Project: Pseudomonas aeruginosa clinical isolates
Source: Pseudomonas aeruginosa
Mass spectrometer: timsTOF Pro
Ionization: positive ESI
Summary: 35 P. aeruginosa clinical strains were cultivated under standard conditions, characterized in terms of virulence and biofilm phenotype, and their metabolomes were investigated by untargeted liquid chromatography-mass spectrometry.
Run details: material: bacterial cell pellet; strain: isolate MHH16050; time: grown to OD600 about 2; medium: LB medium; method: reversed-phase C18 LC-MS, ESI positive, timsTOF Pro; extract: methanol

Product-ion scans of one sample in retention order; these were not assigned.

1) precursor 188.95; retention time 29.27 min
strong (>30%): 171.01 188.95
medium (5-30%): 118.32 143.15 169.01
weak (<5%): 65.74 90.52 116.32 144.15 172.01

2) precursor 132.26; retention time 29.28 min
strong (>30%): 69.74 86.62
medium (5-30%): 63.71 81.56 88.52 91.47 96.41 109.31 119.23 122.25

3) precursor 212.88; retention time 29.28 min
strong (>30%): 85.49 169.01 212.88
medium (5-30%): 79.58 98.38 112.27 118.19 155.07 170.01 197.90

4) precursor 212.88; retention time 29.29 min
strong (>30%): 169.01 197.90 212.88
medium (5-30%): 89.54 98.38 112.26 147.98 153.07 155.07 170.01

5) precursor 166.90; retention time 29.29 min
strong (>30%): 85.49
medium (5-30%): 51.85 57.74 84.47 86.48 105.32 121.19 123.23 126.24 156.97

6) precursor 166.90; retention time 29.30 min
strong (>30%): 85.49
medium (5-30%): 64.66 81.54 89.49 103.43 121.19 123.19 126.18 139.07 142.07

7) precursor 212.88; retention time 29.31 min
strong (>30%): 212.88
medium (5-30%): 85.49 118.32 144.14 144.15 151.00 169.01 170.01 194.78 197.90

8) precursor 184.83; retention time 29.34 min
strong (>30%): 56.72 57.72 61.75 92.52 98.39 105.40 121.19 129.11
medium (5-30%): 68.73 169.99

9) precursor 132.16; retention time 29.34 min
strong (>30%): 61.73 89.49
medium (5-30%): 46.84 57.74 63.71 68.65 77.64 79.58 91.47 105.40

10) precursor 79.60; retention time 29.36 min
strong (>30%): 64.71 79.60
medium (5-30%): 61.75 62.75 63.71
weak (<5%): 47.85 49.81

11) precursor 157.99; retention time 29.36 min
strong (>30%): 73.62 107.34 117.24
medium (5-30%): 61.73 63.73 79.57 79.60 89.49 90.43
weak (<5%): 101.34

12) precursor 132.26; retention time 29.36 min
strong (>30%): 86.62
medium (5-30%): 56.83 57.83 61.73 63.71 69.74 85.61 88.52 104.37 119.23

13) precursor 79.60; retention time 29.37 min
strong (>30%): 64.71 79.60
medium (5-30%): 61.75 63.71
weak (<5%): 47.85 62.75 79.57

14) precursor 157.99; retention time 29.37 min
strong (>30%): 73.62 117.24
medium (5-30%): 61.73 63.73 64.71 79.58 79.60 89.48 89.49 107.34

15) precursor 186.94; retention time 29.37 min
strong (>30%): 186.94
medium (5-30%): 56.72 72.57 98.39 115.33 116.32 139.12 142.04 144.99 145.99

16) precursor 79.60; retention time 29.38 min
strong (>30%): 64.71 79.60
medium (5-30%): 47.85 61.75 62.75

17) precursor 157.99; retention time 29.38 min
strong (>30%): 73.62 117.24
medium (5-30%): 61.73 63.73 64.72 79.58 89.48 89.49 107.34 130.23

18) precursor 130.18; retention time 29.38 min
strong (>30%): 61.73 79.58 89.48 107.33 117.25
medium (5-30%): 73.61 78.08 78.57 85.49 89.49

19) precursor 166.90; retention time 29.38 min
strong (>30%): 85.49
medium (5-30%): 67.67 68.73 70.73 73.61 89.49 95.50 103.43 112.26 121.19

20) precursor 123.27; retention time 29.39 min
strong (>30%): 80.62 123.27
medium (5-30%): 53.85 60.24 78.63 79.64 81.62 103.43 105.35 105.43

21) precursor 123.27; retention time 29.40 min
strong (>30%): 80.62 123.27
medium (5-30%): 51.85 78.63 81.52 81.55 105.35 105.43 106.38 106.42

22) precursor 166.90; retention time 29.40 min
strong (>30%): 85.49
medium (5-30%): 50.84 57.74 61.73 79.53 90.97 106.33 123.19 126.18 126.27

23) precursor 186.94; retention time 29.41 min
strong (>30%): 186.94
medium (5-30%): 51.84 56.72 68.73 92.52 98.39 105.41 118.19 146.00
weak (<5%): 146.12

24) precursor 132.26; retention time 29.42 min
strong (>30%): 86.62
medium (5-30%): 58.83 63.70 69.74 78.63 87.61 88.52 89.49 91.47 119.24

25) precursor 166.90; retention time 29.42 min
strong (>30%): 85.49
medium (5-30%): 61.73 89.49 91.47 103.35 120.32 121.19 123.22 132.13 139.07

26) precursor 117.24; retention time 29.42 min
strong (>30%): 72.72
medium (5-30%): 55.84 57.74 63.73 73.62 79.58 80.06 87.49 98.38 99.37

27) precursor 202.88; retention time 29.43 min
strong (>30%): 184.93
medium (5-30%): 77.64 82.59 103.43 130.21 130.23 157.07 160.96 185.93 202.88

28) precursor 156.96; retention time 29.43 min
strong (>30%): 73.62 107.34 117.24
medium (5-30%): 61.73 79.58 79.60 89.48 89.49 117.26 139.06

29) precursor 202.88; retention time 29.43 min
strong (>30%): 184.93 202.89
medium (5-30%): 82.59 157.07 185.93
weak (<5%): 71.70 103.43 129.23 166.90 178.88

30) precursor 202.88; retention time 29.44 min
strong (>30%): 184.93 202.88
medium (5-30%): 89.54 95.49 129.23 131.20 156.07 157.07 184.83 185.93

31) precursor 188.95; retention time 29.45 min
strong (>30%): 188.95
medium (5-30%): 91.53 118.32 171.02
weak (<5%): 77.64 115.34 117.32 131.12 143.15 169.01

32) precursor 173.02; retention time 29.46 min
strong (>30%): 173.02
medium (5-30%): 77.64 85.49 88.52 91.53 118.32 130.23 131.22 132.15 132.24

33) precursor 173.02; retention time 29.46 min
strong (>30%): 173.02
medium (5-30%): 56.83 69.73 70.73 88.52 105.40 106.30 114.23 131.22 144.14

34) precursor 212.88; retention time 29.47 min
strong (>30%): 169.01 170.01 197.90 212.88
medium (5-30%): 73.61 126.18 150.99 166.90 171.01 194.78

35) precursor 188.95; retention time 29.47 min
strong (>30%): 171.02 188.95
medium (5-30%): 56.72 77.64 91.53 115.33 118.32 169.01
weak (<5%): 154.08 172.01

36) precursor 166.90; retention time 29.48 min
strong (>30%): 85.49
medium (5-30%): 57.74 72.60 77.64 89.49 120.32 121.19 125.20 126.18 127.14

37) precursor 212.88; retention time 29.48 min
strong (>30%): 170.01 212.88
medium (5-30%): 45.90 85.49 98.41 126.18 150.99 168.00 169.01 197.90

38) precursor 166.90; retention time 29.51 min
strong (>30%): 85.49
medium (5-30%): 70.73 89.48 89.49 103.43 106.33 120.32 127.18 139.07 152.99

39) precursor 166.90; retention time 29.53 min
strong (>30%): 85.49
medium (5-30%): 110.36 113.26 121.19 123.22 124.30 126.18 138.19 139.07
weak (<5%): 117.20

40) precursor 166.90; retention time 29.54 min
strong (>30%): 85.49
medium (5-30%): 61.75 63.67 91.53 105.36 105.41 120.32 126.18 132.23 139.07

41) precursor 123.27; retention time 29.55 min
strong (>30%): 80.62 123.27
medium (5-30%): 61.73 77.64 78.63 81.62 96.48 99.40 103.43 105.43

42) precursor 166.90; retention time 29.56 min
strong (>30%): 85.49
medium (5-30%): 56.74 57.74 70.73 72.69 77.64 79.57 89.45 98.38 103.33

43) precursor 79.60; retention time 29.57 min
strong (>30%): 64.71 79.60
medium (5-30%): 61.75 62.75
weak (<5%): 47.85 49.81 63.71

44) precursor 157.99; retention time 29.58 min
strong (>30%): 73.62 117.24
medium (5-30%): 61.73 63.73 79.58 79.60 89.49 105.41 107.34 125.21

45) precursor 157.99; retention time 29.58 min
strong (>30%): 73.62 117.24
medium (5-30%): 61.73 63.73 73.58 79.58 89.49 101.34 107.34 130.23

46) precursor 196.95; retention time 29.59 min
strong (>30%): 70.73 79.57 139.06 156.96 174.88
medium (5-30%): 72.73 121.17 148.99 169.07 196.95

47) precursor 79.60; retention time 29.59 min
strong (>30%): 64.71 79.60
medium (5-30%): 47.85 61.75 62.75 63.71
weak (<5%): 49.81 79.57

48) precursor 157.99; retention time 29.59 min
strong (>30%): 73.62 107.34 117.24
medium (5-30%): 61.73 63.73 73.57 79.58 79.61 89.49 130.23

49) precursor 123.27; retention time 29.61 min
strong (>30%): 123.27
medium (5-30%): 77.12 77.64 78.63 79.64 80.62 81.55 103.43 105.43 106.38

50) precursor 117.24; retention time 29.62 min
strong (>30%): 72.73 117.20
medium (5-30%): 55.84 56.83 73.62 74.65 81.64 82.53 99.37 107.31

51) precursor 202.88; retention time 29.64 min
strong (>30%): 77.64 184.93 202.88
medium (5-30%): 103.43 105.41 117.32 140.15 157.07 167.01 202.90

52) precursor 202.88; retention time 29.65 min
strong (>30%): 184.93 202.88
medium (5-30%): 77.64 85.49 105.41 130.23 166.90 185.93
weak (<5%): 54.83 79.61

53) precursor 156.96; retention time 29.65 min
strong (>30%): 73.62 107.34 117.24
medium (5-30%): 61.73 63.73 79.60 89.48 89.49 98.38 156.96

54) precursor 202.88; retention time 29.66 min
strong (>30%): 130.23 184.93 185.93 202.88
medium (5-30%): 77.64 82.58 117.31 130.21 156.07 158.05

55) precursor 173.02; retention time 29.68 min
strong (>30%): 173.02
medium (5-30%): 63.71 77.64 88.52 91.53 104.42 105.40 106.42 130.23 132.16

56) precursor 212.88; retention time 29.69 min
strong (>30%): 169.01 170.01 212.88
medium (5-30%): 72.73 85.49 107.31 121.19 155.07 194.78 197.90

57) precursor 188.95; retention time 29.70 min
strong (>30%): 171.01 188.95
medium (5-30%): 116.32 118.32
weak (<5%): 103.39 104.38 117.32 124.29 130.23 172.99

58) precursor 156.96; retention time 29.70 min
strong (>30%): 73.62 117.24
medium (5-30%): 61.73 63.73 69.15 79.60 89.48 89.49 107.34 139.06

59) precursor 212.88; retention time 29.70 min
strong (>30%): 85.49 169.01 170.01 197.90 212.88
medium (5-30%): 103.34 121.19 136.22 144.14 166.90

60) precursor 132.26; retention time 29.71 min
strong (>30%): 86.62 87.61
medium (5-30%): 54.81 57.83 59.73 63.71 67.74 88.52 91.47 117.25

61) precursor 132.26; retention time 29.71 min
strong (>30%): 86.62
medium (5-30%): 61.73 63.70 69.74 70.74 86.54 87.61 91.46 91.47 119.23

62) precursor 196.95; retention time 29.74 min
strong (>30%): 70.73 124.32 139.06 156.96
medium (5-30%): 72.72 79.57 100.48 114.23 139.07 174.88

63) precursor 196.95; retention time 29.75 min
strong (>30%): 139.06 156.96 196.95
medium (5-30%): 70.73 72.72 124.32 139.07 151.07 169.07 174.88

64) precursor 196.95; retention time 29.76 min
strong (>30%): 70.73 79.57 121.19 139.06 156.96
medium (5-30%): 72.73 97.42 109.29 169.07 174.88

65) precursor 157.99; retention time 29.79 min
strong (>30%): 73.62 107.34 117.24
medium (5-30%): 61.73 63.71 63.73 77.64 79.60 89.49 130.23

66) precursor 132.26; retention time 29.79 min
strong (>30%): 86.62
medium (5-30%): 57.83 58.83 69.71 87.61 88.52 96.44 119.24

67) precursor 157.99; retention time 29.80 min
strong (>30%): 73.62 107.34 117.24
medium (5-30%): 56.72 61.73 63.73 64.71 79.60 89.48 89.49

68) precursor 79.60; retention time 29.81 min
strong (>30%): 64.71 79.60
medium (5-30%): 61.75 62.75
weak (<5%): 47.85 63.71

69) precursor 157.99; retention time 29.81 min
strong (>30%): 73.62 107.34 117.24
medium (5-30%): 61.73 63.73 79.58 79.60 89.48 89.49 139.06

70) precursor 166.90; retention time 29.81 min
strong (>30%): 85.49
medium (5-30%): 70.73 86.58 91.53 113.22 113.26 120.32 121.19 139.23 166.94

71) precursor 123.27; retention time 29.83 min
strong (>30%): 123.27
medium (5-30%): 51.84 78.63 80.62 96.48 105.43 106.43
weak (<5%): 77.64 79.64 81.62

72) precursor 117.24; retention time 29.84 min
strong (>30%): 72.73
medium (5-30%): 56.72 56.83 57.74 59.73 63.73 70.73 98.87 107.31 117.20

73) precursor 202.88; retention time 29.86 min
strong (>30%): 184.93 202.88
medium (5-30%): 59.77 77.64 121.19 130.23 185.94
weak (<5%): 51.83 115.33 139.07

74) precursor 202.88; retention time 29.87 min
strong (>30%): 184.93 202.89
medium (5-30%): 77.64 83.58 103.42 118.31 130.23 157.07 166.90 185.93

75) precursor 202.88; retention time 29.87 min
strong (>30%): 184.93 202.89
medium (5-30%): 77.64 93.51 130.20 130.24 140.15 157.07 158.05 202.90

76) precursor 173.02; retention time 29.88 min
strong (>30%): 173.02
medium (5-30%): 85.49 106.41 131.22 144.14
weak (<5%): 73.61 107.31 126.16 140.21 143.06

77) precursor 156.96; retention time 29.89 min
strong (>30%): 73.62 117.24
medium (5-30%): 61.73 79.57 79.58 79.60 89.48 107.34 130.23 139.06

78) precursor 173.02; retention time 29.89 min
strong (>30%): 173.02
medium (5-30%): 91.47 105.40 131.18 131.22 144.14
weak (<5%): 104.42 115.33 133.15 173.00

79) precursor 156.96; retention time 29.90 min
strong (>30%): 73.62 117.24
medium (5-30%): 61.73 63.73 79.58 79.60 89.48 89.49 107.34 139.06

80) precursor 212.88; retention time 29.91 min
strong (>30%): 169.01 170.01 197.90 212.88
medium (5-30%): 85.49 89.49 97.53 98.38 117.20 170.03

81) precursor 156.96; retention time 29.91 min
strong (>30%): 73.62 117.24
medium (5-30%): 61.73 63.73 79.58 101.39 107.34 128.27 139.06 156.96

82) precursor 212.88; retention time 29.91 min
strong (>30%): 169.01 170.01 212.88
medium (5-30%): 71.72 93.52 116.24 142.15 155.07 166.90 198.89

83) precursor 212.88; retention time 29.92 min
strong (>30%): 212.88
medium (5-30%): 85.49 126.17 126.18 144.14 144.15 151.00 169.01 170.01 197.90

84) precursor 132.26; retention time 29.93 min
strong (>30%): 86.62
medium (5-30%): 57.83 69.74 88.52 89.48 119.23
weak (<5%): 64.66 84.46 87.61 91.47

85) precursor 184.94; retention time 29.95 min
strong (>30%): 56.72 57.72 61.75 121.19
medium (5-30%): 65.74 68.73 92.52 102.43 119.31 129.22

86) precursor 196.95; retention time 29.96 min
strong (>30%): 70.73 139.06 139.07 156.96 196.95
medium (5-30%): 72.73 79.57 154.09 166.91 174.88

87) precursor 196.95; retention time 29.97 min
strong (>30%): 70.73 156.96 174.88 196.95
medium (5-30%): 55.85 72.73 124.32 139.06 152.13 169.07

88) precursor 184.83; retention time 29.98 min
strong (>30%): 56.72 57.72 92.52
medium (5-30%): 61.73 105.32 116.32 130.20 139.07 145.11 169.01

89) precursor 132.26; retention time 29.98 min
strong (>30%): 86.62
medium (5-30%): 57.83 63.71 69.74 88.52 90.39 117.20 119.23
weak (<5%): 65.70 104.38

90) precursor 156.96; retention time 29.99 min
strong (>30%): 61.73 73.62 117.24
medium (5-30%): 63.72 79.57 79.58 79.61 89.49 107.34 139.06

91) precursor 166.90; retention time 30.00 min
strong (>30%): 85.49
medium (5-30%): 57.74 61.73 72.60 120.32 121.19 126.18 150.09 150.82 156.97

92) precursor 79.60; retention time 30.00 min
strong (>30%): 64.71 79.60
medium (5-30%): 61.75 62.75
weak (<5%): 46.85 47.85 63.71

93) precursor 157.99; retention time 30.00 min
strong (>30%): 73.62 107.34 117.24
medium (5-30%): 61.73 64.71 72.57 79.60 89.49 118.24 125.21

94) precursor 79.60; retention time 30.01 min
strong (>30%): 64.71 79.60
medium (5-30%): 47.85 61.75 62.75 63.71
weak (<5%): 79.57

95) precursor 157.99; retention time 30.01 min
strong (>30%): 73.62 107.34 117.24
medium (5-30%): 56.72 61.73 63.73 79.57 79.60 89.49 139.06

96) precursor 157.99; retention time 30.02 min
strong (>30%): 61.73 63.73 73.62 79.57
medium (5-30%): 56.72 64.71 79.58 89.49 115.33 130.24

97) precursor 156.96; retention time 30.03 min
strong (>30%): 73.62 107.34 117.24
medium (5-30%): 61.73 64.71 79.58 79.61 89.49 101.39 135.12
